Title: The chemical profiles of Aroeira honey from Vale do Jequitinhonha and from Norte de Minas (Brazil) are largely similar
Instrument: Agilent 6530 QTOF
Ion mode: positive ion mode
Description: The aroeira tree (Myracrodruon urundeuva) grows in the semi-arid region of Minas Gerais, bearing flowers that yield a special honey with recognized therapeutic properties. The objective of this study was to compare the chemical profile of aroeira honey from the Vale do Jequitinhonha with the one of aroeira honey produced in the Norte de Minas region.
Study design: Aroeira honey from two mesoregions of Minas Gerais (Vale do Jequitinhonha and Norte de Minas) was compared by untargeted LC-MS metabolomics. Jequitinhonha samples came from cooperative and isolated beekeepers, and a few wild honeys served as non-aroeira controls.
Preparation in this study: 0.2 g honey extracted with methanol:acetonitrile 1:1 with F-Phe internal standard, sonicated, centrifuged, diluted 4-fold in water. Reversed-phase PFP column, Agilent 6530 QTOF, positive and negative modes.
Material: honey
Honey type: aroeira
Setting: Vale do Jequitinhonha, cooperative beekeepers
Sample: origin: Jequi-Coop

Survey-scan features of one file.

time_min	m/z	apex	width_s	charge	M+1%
2.97	156.958	1.4e3	20	-	-
2.97	445.086	1.3e3	14	-	-
2.98	126.091	4.8e3	8	-	-
2.98	126.055	4.0e3	8	-	-
2.98	247.079	3.1e3	6	-	-
2.98	322.150	2.5e3	9	-	-
2.98	399.082	1.4e3	29	-	-
2.98	243.018	1.4e3	12	-	-
2.98	130.051	1.2e3	13	-	-
2.98	346.148	1.1e3	7	-	-
2.98	273.029	1.1e3	7	-	-
2.98	232.128	2.5e3	5	-	-
2.98	205.065	1.9e3	6	-	-
2.98	272.567	1.5e3	7	-	-
2.98	112.080	1.5e3	3	-	-
2.98	479.047	1.2e3	19	-	-
2.98	301.015	1.1e3	13	-	-
2.99	126.970	1.8e3	37	-	-
2.99	205.033	1.7e3	3	-	-
2.99	150.078	1.6e3	5	-	-
2.99	351.114	1.3e3	5	-	-
2.99	156.022	1.2e3	10	-	-
3.01	233.061	2.3e3	5	-	-
3.02	460.203	2.1e3	5	-	-
3.02	279.159	2.0e3	2	-	-
3.02	436.062	1.6e3	11	-	-
3.02	229.029	1.4e3	3	-	-
3.03	321.117	4.1e3	5	-	-
3.03	122.096	3.4e3	3	-	-
3.03	333.112	1.7e3	3	-	-
3.03	418.134	1.5e3	5	-	-
3.03	301.048	1.1e3	4	-	-
3.04	172.098	3.5e3	7	-	-
3.04	121.029	2.7e3	5	-	-
3.04	159.024	1.4e3	12	-	-
3.04	622.257	1.3e3	4	-	-
3.04	318.154	1.3e3	10	-	-
3.04	105.035	1.2e3	4	-	-
3.04	302.144	3.2e3	4	-	-
3.05	144.066	3.0e3	5	-	-
3.05	302.086	2.0e3	7	-	-
3.05	259.085	1.7e3	7	-	-
3.05	307.014	1.4e3	4	-	-
3.05	294.109	1.2e3	11	-	-
3.05	297.241	1.1e3	14	-	-
3.05	436.066	1.1e3	2	-	-
3.06	124.039	2.8e3	7	-	-
3.06	112.077	2.5e3	4	-	-
3.06	189.012	1.3e3	10	-	-
3.06	288.107	1.3e3	5	-	-
3.06	333.116	1.1e3	17	-	-
3.06	138.967	1.1e3	13	-	-
3.06	338.126	1.1e3	3	-	-
3.07	254.995	1.7e3	14	-	-
3.07	416.156	1.4e3	5	-	-
3.07	427.076	1.3e3	28	-	-
3.08	261.096	3.2e3	8	-	-
3.08	393.100	2.3e3	12	-	-
3.09	142.945	1.4e3	11	-	-
3.09	370.111	1.3e3	3	-	-
3.09	215.014	1.3e3	17	-	-
3.09	332.131	1.1e3	9	-	-
3.09	407.116	4.8e3	6	1	23
3.09	131.088	1.8e3	4	-	-
3.09	234.090	1.2e3	6	-	-
3.10	298.115	1.6e3	6	-	-
3.10	128.107	1.6e3	10	-	-
3.11	316.994	2.8e3	28	-	-
3.11	156.102	2.3e3	4	-	-
3.11	109.052	1.8e3	6	-	-
3.11	113.023	1.2e3	12	-	-
3.11	207.028	1.2e3	9	-	-
3.11	174.989	1.1e3	4	-	-
3.12	265.024	4.2e3	32	-	-
3.12	174.113	2.1e3	4	-	-
3.13	152.058	5.3e3	4	-	-
3.13	174.039	4.9e3	4	1	15
3.13	161.068	3.7e3	9	-	-
3.13	198.113	2.9e3	10	1	24
3.13	130.993	2.3e3	23	-	-
3.13	125.071	1.9e3	7	-	-
3.13	331.103	1.8e3	7	-	-
3.13	110.010	1.5e3	14	-	-
3.13	244.945	1.3e3	3	-	-
3.13	179.070	1.2e3	6	-	-
3.13	129.008	1.1e3	4	-	-
3.13	262.986	1.1e3	9	-	-
3.13	205.029	1.1e3	5	-	-
3.13	498.154	1.1e3	5	-	-
3.14	516.155	2.5e3	4	-	-
3.14	114.092	1.9e3	7	-	-
3.14	135.030	1.7e3	5	-	-
3.14	380.128	1.6e3	5	-	-
3.14	110.034	1.2e3	6	-	-
3.15	242.065	1.6e3	5	-	-
3.15	170.081	1.4e3	8	-	-
3.15	259.081	1.4e3	3	-	-
3.15	149.059	1.2e3	6	-	-
3.16	144.981	1.8e3	21	-	-
3.17	291.110	1.4e3	3	-	-
3.17	235.137	1.3e3	6	-	-
3.17	241.024	1.3e3	12	-	-
3.17	417.050	1.2e3	11	-	-
3.17	280.997	1.2e3	7	-	-
3.18	272.068	2.0e3	5	-	-
3.18	393.299	1.7e3	13	1	39
3.18	189.011	1.4e3	8	-	-
3.19	218.139	5.0e3	4	-	-
3.19	244.942	1.6e3	75	-	-
3.19	291.039	1.4e3	8	-	-
3.19	168.956	1.1e3	8	-	-
3.20	100.957	1.2e3	10	-	-
3.20	282.145	1.2e3	8	-	-
3.21	303.120	2.0e3	5	-	-
3.21	278.123	1.4e3	6	-	-
3.21	394.170	1.3e3	7	-	-
3.22	152.071	4.4e3	5	1	16
3.22	167.029	1.2e3	9	-	-
3.22	361.197	1.1e3	5	-	-
3.23	140.959	2.0e3	17	-	-
3.23	162.079	1.8e3	6	-	-
3.23	305.124	1.8e3	5	-	-
3.23	279.160	1.4e3	16	-	-
3.23	180.975	1.3e3	28	-	-
3.24	217.070	1.5e3	7	-	-
3.24	249.040	1.2e3	7	-	-
3.25	185.042	2.2e3	6	-	-
3.26	246.134	2.2e3	11	-	-
3.26	142.993	1.3e3	18	-	-
3.27	252.958	1.6e3	7	-	-
3.27	331.097	1.4e3	3	-	-
3.27	174.991	1.1e3	12	-	-
3.28	239.017	1.7e3	18	-	-
3.28	104.010	1.1e3	7	-	-
3.28	440.177	1.1e3	4	-	-
3.29	105.033	1.1e3	9	-	-
3.30	232.133	2.7e3	82	-	-
3.30	122.097	2.5e3	3	-	-
3.30	393.298	2.3e3	42	-	-
3.30	109.944	1.6e3	3	-	-
3.30	122.967	1.6e3	6	-	-
3.31	259.080	4.4e3	5	-	-
3.31	136.061	1.4e3	15	-	-
3.31	125.024	1.1e3	5	-	-
3.32	391.285	2.5e3	31	1	29
3.32	185.038	1.2e3	4	-	-
3.32	329.176	1.2e3	7	-	-
3.33	133.032	1.6e3	4	-	-
3.33	160.076	1.3e3	3	-	-
3.34	217.069	4.2e3	4	-	-
3.34	172.098	1.9e3	3	-	-
3.35	142.088	1.5e3	5	-	-
3.35	170.118	1.5e3	2	-	-
3.35	141.958	1.4e3	16	-	-
3.36	292.143	4.1e3	4	1	27
3.36	160.134	3.6e3	3	-	-
3.36	206.139	2.2e3	3	-	-
3.36	422.166	1.3e3	5	-	-
3.36	116.931	1.1e3	16	-	-
3.36	295.102	2.9e3	4	-	-
3.36	424.182	2.9e3	3	-	-
3.36	186.113	2.2e3	3	-	-
3.36	436.193	2.2e3	3	-	-
3.36	310.141	1.8e3	2	-	-
3.36	360.164	1.7e3	4	-	-
3.36	305.125	1.6e3	5	-	-
3.36	248.096	1.5e3	5	-	-
3.36	317.119	1.4e3	3	-	-
3.36	451.146	1.4e3	3	-	-
3.36	249.043	1.3e3	8	-	-
3.36	319.100	1.2e3	17	-	-
3.36	123.047	1.1e3	8	-	-
3.36	396.144	1.1e3	3	-	-
3.37	303.070	5.2e3	3	-	-
3.37	274.094	5.0e3	3	-	-
3.37	182.082	4.3e3	3	-	-
3.37	399.141	4.1e3	2	1	37
3.37	437.128	3.6e3	3	-	-
3.37	393.138	3.0e3	3	-	-
3.37	226.072	2.9e3	2	-	-
3.37	361.111	2.8e3	6	-	-
3.37	405.130	2.8e3	2	-	-
3.37	333.118	2.7e3	3	-	-
3.37	398.203	2.6e3	3	-	-
3.37	158.118	2.5e3	3	-	-
3.37	180.065	2.1e3	2	-	-
3.37	114.055	2.1e3	4	-	-
3.37	509.149	2.0e3	3	-	-
3.37	344.133	1.9e3	2	-	-
3.37	332.134	1.9e3	4	-	-
3.37	140.106	1.8e3	4	-	-
3.37	256.155	1.8e3	5	-	-
3.37	288.145	1.8e3	4	-	-
3.37	510.113	1.6e3	2	-	-
3.37	142.050	1.6e3	3	-	-
3.37	342.150	1.5e3	4	-	-
3.37	324.154	1.4e3	2	-	-
3.37	367.112	1.4e3	4	-	-
3.37	144.066	1.4e3	6	-	-
3.37	192.067	1.3e3	3	-	-
